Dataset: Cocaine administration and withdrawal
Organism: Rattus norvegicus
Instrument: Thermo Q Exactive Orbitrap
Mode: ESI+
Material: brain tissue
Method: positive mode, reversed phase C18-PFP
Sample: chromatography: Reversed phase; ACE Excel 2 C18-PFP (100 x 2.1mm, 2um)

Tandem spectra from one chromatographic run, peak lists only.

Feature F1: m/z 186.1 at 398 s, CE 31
77.1,6.8
95.1,8.7
104.1,10.6
110.1,81.3
111.2,10.0
114.2,4.2
120.0,13.6
123.2,13.4
125.2,4.2
126.1,9.4
138.2,6.1
139.2,15.4
140.1,15.1
141.1,6.3
142.3,4.0
143.1,14.6
144.2,4.5
149.1,6.7
151.1,8.1
153.0,9.1
154.0,13.7
155.1,3.8
157.1,19.7
158.2,8.9
167.1,90.1
168.2,45.7
169.0,60.1
170.0,100.0

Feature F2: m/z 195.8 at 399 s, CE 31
164.0,100.0

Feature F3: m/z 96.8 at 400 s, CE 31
68.2,2.2
69.2,6.4
78.1,2.4
79.1,100.0
97.1,4.0

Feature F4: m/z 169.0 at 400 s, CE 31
107.2,7.1
109.1,5.0
122.2,3.8
123.2,15.1
126.2,3.2
137.1,16.0
140.2,9.0
141.2,50.7
149.0,3.4
150.1,12.8
151.1,100.0
152.1,7.2

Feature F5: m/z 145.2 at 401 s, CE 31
85.1,35.4
99.1,26.0
127.0,100.0

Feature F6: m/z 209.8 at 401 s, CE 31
139.1,5.8
163.0,12.8
164.0,7.5
167.1,4.4
177.3,7.6
178.0,100.0
179.9,2.9
181.2,2.4
182.1,2.3
191.2,4.3
192.1,5.0

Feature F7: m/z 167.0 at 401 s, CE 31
103.1,2.3
105.1,7.0
107.2,7.6
109.2,2.0
111.2,5.1
120.1,64.7
121.1,65.5
122.1,5.0
123.1,13.2
124.1,8.3
125.1,7.5
126.0,2.9
131.1,3.5
132.1,3.6
134.0,13.4
135.0,100.0
136.1,8.0
137.2,2.8
138.1,28.5
139.1,27.1
140.1,6.0
148.1,17.4
149.0,79.4
150.1,8.3
152.9,3.3

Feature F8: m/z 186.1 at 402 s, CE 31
77.0,6.0
95.1,10.3
104.1,9.8
110.1,87.9
111.2,9.2
120.0,12.7
123.1,14.6
125.2,3.4
126.1,8.6
138.2,5.9
139.1,21.4
140.1,18.0
141.1,7.2
142.3,6.8
143.1,17.3
144.1,4.5
149.1,5.5
150.2,3.8
151.0,10.9
153.1,10.6
154.0,11.9
155.1,4.0
157.0,30.4
158.1,9.9
167.1,95.2
168.1,52.4
169.1,79.5
170.0,100.0

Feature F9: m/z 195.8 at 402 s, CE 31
164.0,100.0
178.1,2.2

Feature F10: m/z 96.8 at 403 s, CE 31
69.0,7.4
79.1,100.0
97.1,4.2

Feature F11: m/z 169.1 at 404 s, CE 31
107.1,7.1
109.1,6.7
122.2,2.2
123.1,17.1
124.1,2.4
125.1,2.9
126.1,3.2
133.2,2.2
137.0,14.3
140.1,8.1
141.1,59.9
149.2,3.3
150.2,13.8
151.1,100.0
152.1,5.4

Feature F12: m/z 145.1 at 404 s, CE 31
85.1,37.2
86.1,2.4
98.3,2.6
99.1,25.0
103.2,2.1
127.1,100.0

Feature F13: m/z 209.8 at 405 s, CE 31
139.1,5.1
163.0,15.0
164.1,6.8
167.1,5.1
177.9,100.0
180.0,2.3
182.1,2.7
191.2,4.5
192.1,4.2

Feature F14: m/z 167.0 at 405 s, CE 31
95.1,4.7
97.2,3.1
105.1,6.2
107.2,12.8
109.2,5.7
110.3,3.8
111.1,5.0
120.1,93.1
121.2,93.4
122.2,6.2
123.1,21.2
124.1,9.9
125.1,11.4
126.1,3.5
130.1,2.8
131.2,4.1
132.0,4.3
134.0,18.2
135.0,100.0
136.1,7.0
137.2,5.7
138.1,39.7
139.2,42.1
140.2,3.7
148.1,23.8
149.1,99.8
150.1,13.1
153.0,5.3

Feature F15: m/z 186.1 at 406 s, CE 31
77.1,7.2
95.2,8.2
97.1,2.3
104.0,9.0
110.2,61.0
111.1,6.7
114.1,2.3
120.1,11.2
123.2,10.2
125.1,2.5
126.1,8.2
138.0,5.3
139.1,14.2
140.1,12.0
141.0,3.3
142.9,18.9
144.1,3.6
149.1,6.9
150.2,2.1
151.1,6.3
153.1,5.9
154.0,6.7
157.1,18.1
158.1,7.7
167.1,59.5
168.2,37.1
169.0,47.5
170.0,100.0

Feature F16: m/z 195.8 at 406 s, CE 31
164.0,100.0
177.0,2.6
178.0,3.1

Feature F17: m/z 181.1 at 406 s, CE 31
133.1,46.9
134.1,83.5
135.1,18.5
149.0,100.0
151.2,2.2
152.1,13.1
153.2,4.0
162.1,10.5
163.0,17.6
164.1,3.0

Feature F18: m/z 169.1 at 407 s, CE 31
107.1,6.4
109.1,5.7
122.3,2.3
123.1,14.3
126.2,2.2
137.0,7.1
140.2,6.9
141.2,52.9
150.2,13.1
151.1,100.0
152.2,6.0

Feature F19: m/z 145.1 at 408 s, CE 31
85.2,36.0
86.2,2.5
98.3,2.2
99.1,23.9
103.1,2.6
127.0,100.0

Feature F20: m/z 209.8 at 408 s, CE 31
139.1,5.7
163.0,13.4
164.0,6.7
167.1,6.3
178.0,100.0
180.0,2.8
182.1,3.4
191.0,4.1
192.1,6.2

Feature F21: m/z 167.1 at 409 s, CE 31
103.2,3.0
105.2,6.3
107.2,9.3
109.2,3.7
111.1,4.9
120.1,93.2
121.1,92.1
122.1,7.9
123.1,16.3
124.1,10.1
125.2,12.4
126.1,6.6
130.0,3.4
131.2,7.0
132.0,3.0
132.9,3.0
134.0,10.2
135.1,59.2
136.1,10.5
137.1,2.7
138.2,34.4
139.2,40.9
140.1,7.7
148.2,29.2
149.1,100.0
150.1,11.2
151.2,2.5
152.8,4.6

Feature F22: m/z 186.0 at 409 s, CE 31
77.1,7.4
95.1,10.4
100.2,2.8
104.0,9.7
110.1,63.9
111.1,8.0
115.1,2.3
120.1,12.7
123.1,8.3
125.2,4.0
126.2,5.9
138.1,6.4
139.1,14.1
140.2,14.1
141.0,3.7
142.2,4.1
143.0,18.8
149.1,5.5
150.3,3.0
151.2,7.7
153.0,8.2
154.1,5.9
157.2,16.8
158.1,8.0
167.1,78.1
168.2,44.8
169.1,47.8
170.1,100.0

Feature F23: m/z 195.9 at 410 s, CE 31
154.1,2.9
164.0,100.0
177.2,3.5
178.1,5.2
179.0,2.1

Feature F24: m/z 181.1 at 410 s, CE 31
132.3,4.1
133.2,58.3
134.1,100.0
135.1,27.0
136.2,2.4
149.0,76.3
152.1,15.5
153.2,4.9
154.2,2.7
161.0,2.5
162.1,11.0
163.0,19.6
164.1,5.1

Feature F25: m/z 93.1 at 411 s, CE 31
57.2,11.3
75.1,100.0

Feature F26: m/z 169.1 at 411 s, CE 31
107.2,6.0
109.2,8.0
122.1,2.0
123.1,13.4
126.2,2.6
127.1,2.3
137.0,7.6
140.2,6.3
141.1,60.8
150.3,19.2
151.1,100.0
152.1,5.9

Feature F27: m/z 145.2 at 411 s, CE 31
85.1,41.3
86.1,3.3
99.1,24.7
103.1,2.7
127.0,100.0

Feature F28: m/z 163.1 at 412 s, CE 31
89.0,21.1
101.1,5.7
103.1,3.2
105.1,5.2
107.1,71.1
116.1,3.6
117.1,23.4
118.0,23.3
119.0,8.9
121.2,2.3
127.0,4.2
130.0,6.4
131.1,14.6
132.0,100.0
133.9,69.2
135.0,8.3
136.1,2.0
144.0,7.7
145.1,27.1
146.1,10.4
147.1,3.6
149.4,2.1
150.0,5.2

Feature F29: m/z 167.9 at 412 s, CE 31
95.0,2.3
97.2,2.9
105.2,3.8
107.1,4.2
108.2,2.3
109.1,3.3
111.2,3.8
121.1,38.4
122.2,13.5
123.1,10.0
124.1,4.5
125.1,9.0
126.2,4.6
131.1,4.2
135.1,14.5
136.1,8.0
139.0,24.9
140.1,24.7
141.1,2.1
149.1,38.0
150.0,100.0
151.1,19.0

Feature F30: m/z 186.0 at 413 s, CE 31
77.1,5.8
95.1,7.8
97.1,2.6
100.1,2.5
104.1,8.6
110.1,49.2
111.2,4.6
120.1,13.3
123.2,10.3
125.2,3.9
126.2,4.3
138.1,4.9
139.1,12.3
140.1,10.5
141.1,3.4
142.2,4.1
143.0,13.7
144.2,2.7
149.1,5.5
151.2,6.7
153.1,6.6
154.1,4.1
157.2,15.8
158.2,6.0
167.1,69.2
168.1,33.6
169.0,42.7
170.0,100.0

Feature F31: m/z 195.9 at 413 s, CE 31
137.1,2.3
149.2,2.4
150.1,2.0
151.0,3.3
152.0,2.5
153.1,2.2
154.2,4.0
163.9,100.0
167.1,2.2
168.1,2.8
177.1,6.3
178.1,11.4
179.1,3.1

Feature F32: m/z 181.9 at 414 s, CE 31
133.2,51.9
134.2,100.0
135.1,46.4
136.1,5.6
149.1,16.6
150.1,2.5
153.1,4.3
154.1,12.4
161.0,2.2
162.0,3.4
163.1,10.9
164.0,18.5
165.0,2.3

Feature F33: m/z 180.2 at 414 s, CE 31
105.1,2.0
121.2,2.9
132.2,6.0
133.2,81.7
134.1,100.0
135.2,21.3
136.2,2.6
137.1,3.1
138.2,3.4
139.2,2.2
145.2,4.4
147.0,2.1
148.0,4.9
149.2,2.4
150.4,3.2
151.0,27.7
152.1,37.9
153.1,4.4
161.3,14.2
162.2,58.4
163.1,71.7
165.2,2.1

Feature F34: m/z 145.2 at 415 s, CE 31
85.1,40.3
86.2,2.9
99.0,28.8
103.2,2.8
127.1,100.0

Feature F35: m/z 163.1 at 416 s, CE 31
89.1,28.4
101.1,7.0
103.1,4.4
105.1,3.4
107.1,100.0
116.1,4.3
117.1,23.7
118.0,14.3
119.1,8.8
121.1,3.9
127.1,3.8
129.9,6.2
131.0,11.8
131.9,59.8
133.9,35.5
135.0,7.3
136.0,2.9
144.0,11.2
145.1,34.0
146.0,11.8
147.2,5.0
150.0,3.7

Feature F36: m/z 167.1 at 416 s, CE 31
84.2,2.7
95.1,4.8
97.1,2.6
105.2,5.9
107.1,12.5
108.1,4.4
109.2,6.1
111.0,4.7
120.1,95.4
121.1,100.0
122.2,8.6
123.2,24.6
124.2,10.9
125.1,12.1
126.1,3.8
130.2,2.5
131.2,6.2
132.1,3.1
134.4,6.4
135.1,19.7
136.1,6.4
138.0,34.2
139.1,39.1
140.2,5.9
148.2,23.9
149.1,94.0
150.2,19.9
151.2,2.5

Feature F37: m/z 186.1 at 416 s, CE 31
77.2,7.2
95.1,8.8
100.1,2.3
104.1,9.6
110.1,48.3
111.2,6.1
120.0,11.0
123.2,8.2
125.1,3.2
126.1,5.0
138.2,5.6
139.1,14.3
140.1,10.0
141.1,3.2
142.4,3.3
143.1,16.6
144.2,2.4
146.0,2.9
149.2,3.6
151.2,5.6
153.2,4.3
154.1,2.7
157.1,14.8
158.1,7.1
167.1,63.1
168.2,42.9
169.1,48.1
170.0,100.0

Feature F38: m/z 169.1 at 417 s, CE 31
107.2,6.8
109.1,7.8
122.2,3.3
123.1,14.9
126.2,2.8
137.1,3.6
140.3,8.6
141.1,55.7
150.2,17.0
151.1,100.0
152.2,5.7

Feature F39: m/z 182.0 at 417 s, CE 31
105.1,2.9
133.2,46.7
134.1,100.0
135.1,39.2
136.1,6.2
140.2,2.1
149.0,4.6
150.1,2.4
153.0,3.9
154.2,12.8
162.0,3.4
163.3,14.4
164.0,23.8
165.0,2.5

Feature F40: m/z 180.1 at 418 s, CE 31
105.1,4.6
109.1,2.2
112.2,2.3
119.1,3.0
120.2,2.5
121.2,2.6
123.2,3.5
124.1,2.3
125.2,2.1
132.0,9.0
133.1,100.0
134.1,99.0
135.1,25.1
137.2,4.4
138.1,3.4
144.2,2.3
145.0,6.5
147.0,4.7
147.9,4.3
149.0,2.1
150.9,54.0
152.1,56.2
153.1,4.6
161.1,18.8
162.1,62.9
163.1,90.6
165.1,2.9

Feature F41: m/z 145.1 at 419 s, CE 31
85.1,42.8
86.2,2.5
98.1,2.1
99.2,25.4
103.1,2.0
127.0,100.0

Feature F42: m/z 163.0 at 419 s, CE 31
89.1,31.3
101.1,6.9
103.1,2.2
105.0,3.4
107.1,100.0
116.1,3.3
117.1,26.9
118.0,7.3
119.0,7.2
121.2,3.6
127.1,4.2
130.0,4.5
131.1,10.4
132.1,32.8
134.0,18.7
135.0,8.6
136.1,2.6
144.0,14.2
145.1,33.4
146.0,14.8
147.1,5.3

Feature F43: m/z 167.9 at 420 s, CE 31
97.2,4.5
105.2,3.3
107.2,7.8
108.2,2.2
109.1,3.2
111.1,2.6
121.1,50.8
122.1,16.3
123.1,9.2
124.1,2.6
125.1,9.1
126.2,5.6
131.1,2.9
132.1,2.3
135.0,6.4
136.1,4.0
139.1,28.0
140.1,18.1
149.0,42.3
150.0,100.0
151.2,18.7

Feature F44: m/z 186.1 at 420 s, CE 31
77.2,6.5
95.1,8.9
100.2,2.3
104.1,10.5
110.1,47.9
111.1,5.2
120.1,12.3
123.1,9.0
125.1,3.4
126.1,4.8
138.2,4.2
139.2,12.6
140.2,9.4
142.9,21.0
146.0,2.6
149.1,5.4
151.2,5.7
153.1,4.1
154.1,2.6
157.1,12.8
158.1,7.6
167.1,57.2
168.1,29.0
169.0,43.6
170.1,100.0

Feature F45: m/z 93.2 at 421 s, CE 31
57.2,10.4
75.1,100.0

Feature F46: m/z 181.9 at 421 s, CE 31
133.1,50.9
134.2,100.0
135.1,39.9
136.1,5.6
140.1,2.1
149.1,3.8
153.1,3.4
154.1,14.0
161.0,2.4
162.0,4.4
163.1,10.4
164.0,31.5
165.1,2.1

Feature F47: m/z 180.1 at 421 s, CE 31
105.1,4.3
107.0,2.4
108.2,2.8
112.2,2.5
120.1,2.6
121.1,2.5
123.2,3.2
132.1,10.6
133.1,70.3
134.1,81.7
135.2,23.9
136.2,2.0
137.1,3.3
138.1,2.7
145.1,5.6
147.1,5.0
148.1,3.1
149.1,2.5
151.0,43.5
152.1,45.7
153.2,3.6
161.2,15.0
162.1,82.4
163.1,100.0
165.0,3.3
180.1,2.5

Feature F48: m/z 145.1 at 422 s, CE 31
85.1,47.5
86.2,2.8
98.3,2.2
99.1,22.9
102.1,2.8
103.2,2.2
127.1,100.0

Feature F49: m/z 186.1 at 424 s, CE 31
77.1,5.8
95.1,7.4
97.1,2.3
104.1,10.0
110.1,35.0
111.0,5.3
120.1,9.8
123.2,6.3
125.1,2.5
126.2,3.3
138.1,3.6
139.2,10.0
140.1,9.1
141.0,2.7
142.9,17.5
144.1,2.3
145.9,3.1
149.2,3.5
151.2,5.3
153.2,4.8
157.1,13.7
158.2,6.4
167.1,47.5
168.2,22.1
169.1,29.7
170.0,100.0

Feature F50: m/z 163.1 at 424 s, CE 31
89.1,25.7
101.1,6.8
103.1,3.2
105.1,5.7
107.0,100.0
116.2,3.1
117.1,27.5
118.0,5.3
119.0,11.0
121.1,5.2
127.0,5.0
131.1,8.8
132.0,17.8
134.0,15.2
135.0,9.5
136.0,5.5
144.1,9.6
145.1,37.7
146.0,40.6
147.1,7.7
149.0,3.2

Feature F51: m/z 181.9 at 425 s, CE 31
133.2,52.0
134.1,100.0
135.1,37.5
136.2,5.0
149.1,3.1
153.1,3.3
154.1,10.6
161.0,2.1
162.0,3.9
163.2,13.7
164.0,34.3
